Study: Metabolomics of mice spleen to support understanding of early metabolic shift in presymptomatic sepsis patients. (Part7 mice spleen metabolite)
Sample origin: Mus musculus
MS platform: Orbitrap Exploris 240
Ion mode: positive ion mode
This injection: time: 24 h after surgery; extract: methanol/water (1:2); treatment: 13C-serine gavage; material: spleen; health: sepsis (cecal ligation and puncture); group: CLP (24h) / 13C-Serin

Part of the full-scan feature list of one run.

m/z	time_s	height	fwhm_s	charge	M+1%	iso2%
430.888	497	4.8e5	3	-	-	-
432.885	497	3.7e5	3	-	-	-
225.043	497	3.0e5	3	-	-	-
288.290	497	1.6e6	3	1	20	-
268.227	497	7.8e5	4	1	16	-
744.453	497	6.7e5	3	-	-	-
700.427	497	5.1e5	3	-	-	-
788.479	497	4.3e5	3	-	-	-
656.401	497	4.2e5	3	-	-	-
612.374	497	3.2e5	3	-	-	-
325.201	499	5.9e5	3	-	-	-
667.414	499	8.1e5	4	2	73	-
185.153	499	4.5e5	3	-	-	-
689.427	499	4.1e5	4	2	77	-
337.271	499	3.5e5	12	-	-	-
167.143	499	3.5e5	4	-	-	-
601.374	500	2.3e6	3	2	67	-
623.388	500	1.7e6	4	2	69	-
645.401	500	1.3e6	4	2	68	-
557.348	501	3.2e6	3	2	60	-
579.361	501	3.0e6	3	2	58	-
249.183	501	8.2e5	4	-	-	-
209.190	501	7.9e5	4	-	-	-
191.179	501	7.4e5	4	-	-	-
135.117	501	3.7e5	4	-	-	-
491.309	501	3.1e6	3	2	50	-
327.078	501	2.5e6	3	1	21	-
310.201	501	7.0e5	3	-	-	-
272.258	501	4.7e5	3	-	-	-
469.296	502	2.8e6	3	2	52	-
447.283	502	2.1e6	3	2	51	-
425.270	502	1.4e6	3	2	43	-
832.505	502	1.2e6	3	1	45	-
294.206	502	1.1e6	3	1	19	-
876.532	502	7.9e5	3	1	46	-
221.117	502	5.5e5	4	-	-	-
920.557	502	4.7e5	3	1	57	-
700.427	503	2.1e6	3	1	39	-
744.453	503	1.9e6	4	1	43	12
231.159	503	1.6e6	4	1	14	-
788.479	503	1.5e6	3	1	42	11
175.096	503	7.7e5	3	-	-	-
403.257	503	5.4e5	3	2	62	-
211.169	503	4.4e5	9	-	-	-
101.023	503	4.3e5	3	-	-	-
119.034	503	3.9e5	3	-	-	-
656.401	503	1.9e6	3	1	36	8
612.374	503	1.6e6	4	1	32	-
568.348	503	1.3e6	3	1	33	-
524.322	503	8.2e5	3	1	37	-
480.295	503	6.1e5	3	-	-	-
436.269	503	3.6e5	3	-	-	-
309.206	504	1.9e6	3	1	16	-
367.257	504	4.4e5	3	-	-	-
239.164	506	1.7e6	3	1	15	-
256.191	506	4.0e5	3	-	-	-
183.102	506	4.6e5	5	-	-	-
310.201	507	7.9e5	3	1	19	-
368.301	507	4.0e5	3	-	-	-
301.249	508	6.2e5	3	-	-	-
324.274	508	3.0e6	3	1	18	-
291.195	508	1.2e6	3	1	19	-
331.188	508	8.9e5	3	1	19	-
165.055	508	3.8e5	3	-	-	-
253.143	508	3.6e5	4	-	-	-
365.278	510	9.9e5	4	-	-	-
240.232	510	4.9e5	4	-	-	-
161.096	511	3.0e6	3	1	12	-
277.180	511	2.7e6	3	1	19	-
203.107	511	1.9e6	3	1	13	-
221.117	511	1.3e6	4	1	13	-
280.248	511	8.4e5	4	-	-	-
238.144	511	5.8e5	3	-	-	-
263.222	511	5.6e5	4	-	-	-
320.243	511	4.4e5	7	-	-	-
294.206	511	3.6e5	3	-	-	-
315.135	511	3.3e5	3	-	-	-
354.285	512	2.0e6	4	1	17	-
230.211	512	4.1e5	4	-	-	-
256.300	516	7.6e5	5	1	22	-
235.169	517	1.1e6	4	1	18	-
171.102	520	3.0e6	3	1	9	-
267.157	520	7.8e5	3	-	-	-
129.055	520	5.8e5	3	-	-	-
189.112	520	6.2e5	3	-	-	-
101.060	520	3.0e5	5	-	-	-
297.242	522	4.8e5	4	-	-	-
332.280	522	4.7e5	3	-	-	-
279.232	522	4.6e5	4	-	-	-
382.295	522	4.3e5	3	-	-	-
337.235	522	4.2e5	4	-	-	-
315.253	522	3.5e5	4	-	-	-
315.264	522	7.5e5	6	1	23	-
189.073	524	1.3e6	81	-	-	-
219.174	524	3.0e5	11	-	-	-
212.201	526	5.2e5	4	-	-	-
279.204	526	3.8e5	3	-	-	-
98.984	526	3.3e5	3	-	-	-
163.075	526	2.9e5	5	-	-	-
249.185	526	3.0e6	4	1	22	-
